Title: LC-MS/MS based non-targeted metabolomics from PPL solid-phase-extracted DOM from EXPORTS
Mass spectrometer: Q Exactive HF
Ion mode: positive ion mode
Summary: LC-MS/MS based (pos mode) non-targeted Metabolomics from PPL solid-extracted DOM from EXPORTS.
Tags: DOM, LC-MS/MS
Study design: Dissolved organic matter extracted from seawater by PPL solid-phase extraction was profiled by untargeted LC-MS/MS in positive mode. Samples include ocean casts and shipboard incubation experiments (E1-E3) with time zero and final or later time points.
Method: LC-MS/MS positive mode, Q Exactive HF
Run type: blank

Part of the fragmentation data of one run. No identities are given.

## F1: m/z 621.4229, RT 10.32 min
strong (>30%): 183.1624 74.0971
medium (5-30%): 220.2217 185.1596 147.1861
weak (<5%): 621.4178 497.7640 352.2263 57.0707

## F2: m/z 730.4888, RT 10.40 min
strong (>30%): 183.1623 74.0970
medium (5-30%): 292.2289 185.1594 147.1858
weak (<5%): 579.6688 487.4019 403.2907 401.2924 294.2258 245.0033 220.2671 115.0725 57.0706

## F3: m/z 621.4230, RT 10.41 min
strong (>30%): 183.1624 74.0971
medium (5-30%): 185.1593 147.1858
weak (<5%): 522.3824 303.3308 149.8564 57.0706

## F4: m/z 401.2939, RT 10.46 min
strong (>30%): 74.0971
medium (5-30%): 343.2204 343.1327 183.1624
weak (<5%): 330.9785 303.3417 220.9040 211.9971 150.1035 147.1858 114.0917 109.1015 93.1015 80.9484 57.0705

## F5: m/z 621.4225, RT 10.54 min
strong (>30%): 183.1624 74.0971
medium (5-30%): 185.1594 147.1856
weak (<5%): 621.4257 496.5768 307.2961 261.0454 217.9753 204.9811

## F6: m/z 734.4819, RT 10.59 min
strong (>30%): 185.1595 183.1624 74.0970
medium (5-30%): 217.1178 147.1857
weak (<5%): 303.3249 294.2259 184.1668 93.9136 80.9485 75.1004 68.9546

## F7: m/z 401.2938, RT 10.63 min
strong (>30%): 74.0971
medium (5-30%): 343.2216 343.1316 183.1622 80.9485
weak (<5%): 303.3122 251.8328 183.8201 154.8310 147.1856 64.9276 57.0707 53.9254

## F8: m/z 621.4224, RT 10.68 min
strong (>30%): 183.1623 74.0971
medium (5-30%): 185.1592 147.1857
weak (<5%): 468.8470 441.1843 283.8303 215.1846 162.9289 73.8900 67.0668

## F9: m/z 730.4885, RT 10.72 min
strong (>30%): 183.1624 74.0970
medium (5-30%): 185.1592 147.1858
weak (<5%): 650.4550 611.9681 605.4202 403.2902 325.1607 303.3379 294.2253 292.2269 57.0706

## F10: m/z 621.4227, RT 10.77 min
strong (>30%): 183.1624 74.0971
medium (5-30%): 185.1595 147.1856
weak (<5%): 621.4229 57.0706

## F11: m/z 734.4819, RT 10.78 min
strong (>30%): 185.1593 183.1624 74.0970
medium (5-30%): 147.1856
weak (<5%): 443.7574 327.7441 303.3092 177.1799 144.1792 110.9389 77.8928 75.1004 66.0483 57.0708 53.0544

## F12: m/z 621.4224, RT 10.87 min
strong (>30%): 183.1625 74.0971
medium (5-30%): 185.1595 147.1858
weak (<5%): 57.0708

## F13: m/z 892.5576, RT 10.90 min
strong (>30%): 183.1625 74.0971
medium (5-30%): 403.2899 401.2943 292.2289 185.1593 147.1859
weak (<5%): 571.2877 538.9667 402.2961 339.1768 324.6682 303.3315 294.2250 111.9764 86.8759 66.0621

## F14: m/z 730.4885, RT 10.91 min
strong (>30%): 183.1624 74.0971
medium (5-30%): 185.1594 147.1857
weak (<5%): 403.2911 401.2939 294.2265 292.2287 217.1709 217.1438 184.1651 57.0706

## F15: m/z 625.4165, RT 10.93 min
strong (>30%): 185.1593 74.0971
medium (5-30%): 183.1625 147.1859
weak (<5%): 303.3264 184.1654 170.1651 112.1521 99.9628 75.1002 57.0706

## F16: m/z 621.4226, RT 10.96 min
strong (>30%): 183.1624 74.0970
medium (5-30%): 185.1593 147.1858

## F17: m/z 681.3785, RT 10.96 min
strong (>30%): 74.0971
medium (5-30%): 134.0522 132.0553 75.1005
weak (<5%): 502.7272 370.4064 354.1802 352.1844 303.3333 243.1180 241.1205 207.1423 205.1442 185.1593 183.1621 147.1865 96.0791 57.0705

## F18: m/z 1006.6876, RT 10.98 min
strong (>30%): 74.0971
medium (5-30%): 459.3608 386.2721 217.0421 183.1636
weak (<5%): 652.8096 608.2104 303.3289 221.0140 217.0676 185.1588 184.1652 147.1859 136.1266 100.9577 75.1005

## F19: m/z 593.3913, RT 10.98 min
strong (>30%): 183.1624 74.0971
medium (5-30%): 310.3099 185.1594 147.1852
weak (<5%): 270.7386 205.9338 138.8613 57.0706 52.0486

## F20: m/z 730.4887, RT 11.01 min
strong (>30%): 183.1625 74.0971
medium (5-30%): 292.2281 185.1593 147.1857
weak (<5%): 403.2902 401.2946 294.2247 217.1641 184.1655 57.0707

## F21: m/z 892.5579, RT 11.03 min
strong (>30%): 183.1625 74.0971
medium (5-30%): 403.2898 401.2938 292.2294 185.1595 147.1859
weak (<5%): 533.1582 303.3240 255.2334 107.9027

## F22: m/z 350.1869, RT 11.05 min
strong (>30%): 132.0553 74.0971
medium (5-30%): 303.3293 217.1553 217.1290 96.0787
weak (<5%): 315.3227 294.2551 281.0766 258.2473 242.7502 101.0008

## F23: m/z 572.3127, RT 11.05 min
strong (>30%): 134.0522 132.0553 74.0971
medium (5-30%): 243.1181 207.1423 205.1441 185.1600 183.1625 96.0789
weak (<5%): 546.3519 241.1188 133.0878 89.0604 75.1006 57.0707

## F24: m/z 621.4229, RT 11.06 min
strong (>30%): 183.1624 74.0971
medium (5-30%): 185.1593 147.1857
weak (<5%): 216.9417 57.0707

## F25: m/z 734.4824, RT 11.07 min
strong (>30%): 185.1595 183.1626 74.0971
medium (5-30%): 147.1859
weak (<5%): 405.2876 303.3350 296.2226 294.2251 283.7685 184.1662 139.8589 75.1003 63.9144 57.0706

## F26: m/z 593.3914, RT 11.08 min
strong (>30%): 183.1624 74.0971
medium (5-30%): 310.3112 303.3343 218.0472 185.1605 147.1856
weak (<5%): 184.1343 71.9714 69.9269 68.9121

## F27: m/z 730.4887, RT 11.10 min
strong (>30%): 183.1623 74.0970
medium (5-30%): 185.1595 147.1857
weak (<5%): 403.2902 401.2926 303.3294 294.2254 292.2280 217.1630 184.1646 57.0706

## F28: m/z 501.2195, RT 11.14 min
strong (>30%): 74.0970
medium (5-30%): 487.5325 341.3852 303.3281 190.0567

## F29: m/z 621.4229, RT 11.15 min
strong (>30%): 183.1625 74.0971
medium (5-30%): 185.1595 147.1857
weak (<5%): 57.0707

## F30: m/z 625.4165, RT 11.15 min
strong (>30%): 185.1595 74.0971
medium (5-30%): 183.1629 147.1858
weak (<5%): 575.6008 469.7187 406.1012 303.3110 200.0786 171.1496 139.0583 82.8758 81.9370 75.1004 57.0707

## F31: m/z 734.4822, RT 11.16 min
strong (>30%): 185.1595 183.1624 74.0971
medium (5-30%): 147.1859
weak (<5%): 460.7317 403.2892 303.3300 294.2261 292.2273 184.1664 110.9780 75.1004 57.0706 53.9625

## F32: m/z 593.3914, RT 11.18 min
strong (>30%): 183.1622 74.0971
medium (5-30%): 511.0717 369.6783 303.3241 249.9953 185.1598 181.9140 147.1858 113.8880

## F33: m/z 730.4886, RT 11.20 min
strong (>30%): 183.1625 74.0971
medium (5-30%): 185.1594 147.1858
weak (<5%): 403.2898 401.2924 294.2244 292.2287 217.1691 217.1428 184.1659 57.0707

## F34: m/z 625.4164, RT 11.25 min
strong (>30%): 185.1591 74.0971
medium (5-30%): 183.1630 147.1855 75.1004
weak (<5%): 468.3340 379.3735 379.2971 300.1208 224.0679 209.1052 155.8277

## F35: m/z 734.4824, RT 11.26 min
strong (>30%): 185.1594 183.1624 74.0971
medium (5-30%): 303.3197 147.1856
weak (<5%): 720.4704 294.2243 184.1652 75.1003

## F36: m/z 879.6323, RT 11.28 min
strong (>30%): 74.0971
medium (5-30%): 441.3715 303.3264
weak (<5%): 236.8193 218.9371 63.0050

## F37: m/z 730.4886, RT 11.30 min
strong (>30%): 183.1625 74.0971
medium (5-30%): 185.1593 147.1855
weak (<5%): 605.4213 471.4144 403.2915 401.2938 303.3326 294.2257 292.2286 240.0957 57.0708

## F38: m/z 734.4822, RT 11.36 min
strong (>30%): 185.1594 183.1625 74.0970
medium (5-30%): 313.9018 303.3361 147.1861 89.0765 79.0347 64.0419

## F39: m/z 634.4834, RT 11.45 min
strong (>30%): 74.0971
medium (5-30%): 449.2667 243.1015 218.1580 57.0706

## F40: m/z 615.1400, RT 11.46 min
strong (>30%): 615.1372
medium (5-30%): 303.3318 288.0064 287.0064 240.1519 168.0552 133.0862 91.0579 89.0602 74.0971 73.0474 66.0418

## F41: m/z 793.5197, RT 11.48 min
strong (>30%): 335.1653 74.0971
medium (5-30%): 376.1935 357.1469 219.7631
weak (<5%): 559.2987 292.3165 249.8402 57.0705

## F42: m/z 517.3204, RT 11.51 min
strong (>30%): 335.1653 217.7835 74.0970
medium (5-30%): 499.7530 303.3396 303.3091 260.3166 244.7440 80.9485

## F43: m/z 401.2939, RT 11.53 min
strong (>30%): 74.0971
medium (5-30%): 303.3249 217.2062 183.1624
weak (<5%): 217.2318 147.1862 97.0026 80.9485 57.0706

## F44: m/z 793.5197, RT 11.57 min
strong (>30%): 335.1649 74.0970
medium (5-30%): 376.1900
weak (<5%): 474.4382 408.2516 357.1457 335.1186 264.8253 147.0483 120.0979 96.0790 65.0367

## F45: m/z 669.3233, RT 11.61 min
strong (>30%): 357.1468
medium (5-30%): 398.1743 303.3273 74.0970
weak (<5%): 259.9476 90.0548

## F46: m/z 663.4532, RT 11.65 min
strong (>30%): 551.3289 495.2659 439.2039 383.1408 327.0778
medium (5-30%): 663.4567 607.3867 74.0971 57.0706
weak (<5%): 495.3493 495.3310 342.3661 338.1949 251.0467 211.1417 198.9286 74.9327 55.0285

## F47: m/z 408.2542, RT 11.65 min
strong (>30%): 74.0971
medium (5-30%): 376.1912 335.1641 218.1482 218.1219 57.0707
weak (<5%): 362.1998 359.9032 262.8205 76.0422

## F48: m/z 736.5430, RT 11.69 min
strong (>30%): 74.0970
medium (5-30%): 495.2659 439.2032 57.0706
weak (<5%): 607.3909 551.3282 383.1406 327.0780

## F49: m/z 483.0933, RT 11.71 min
strong (>30%): 357.1468
medium (5-30%): 442.3024 357.1000 303.3251 89.0601 80.9485
weak (<5%): 437.3608 321.0491 312.7191 90.9768 82.9448 74.0972 67.8852

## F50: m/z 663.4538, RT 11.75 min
strong (>30%): 551.3281 495.2662 439.2032 383.1408 327.0782
medium (5-30%): 663.4625 607.3909 57.0706
weak (<5%): 495.3891 457.2704 397.4719 326.8177 307.1126 303.3353 251.0484 201.8854 149.0162 74.0971 55.0285

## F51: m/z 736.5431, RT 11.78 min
strong (>30%): 74.0970
medium (5-30%): 551.3265 495.2660 439.2032 57.0706
weak (<5%): 663.4466 607.3924 383.1406 357.1449 327.0785 303.3245
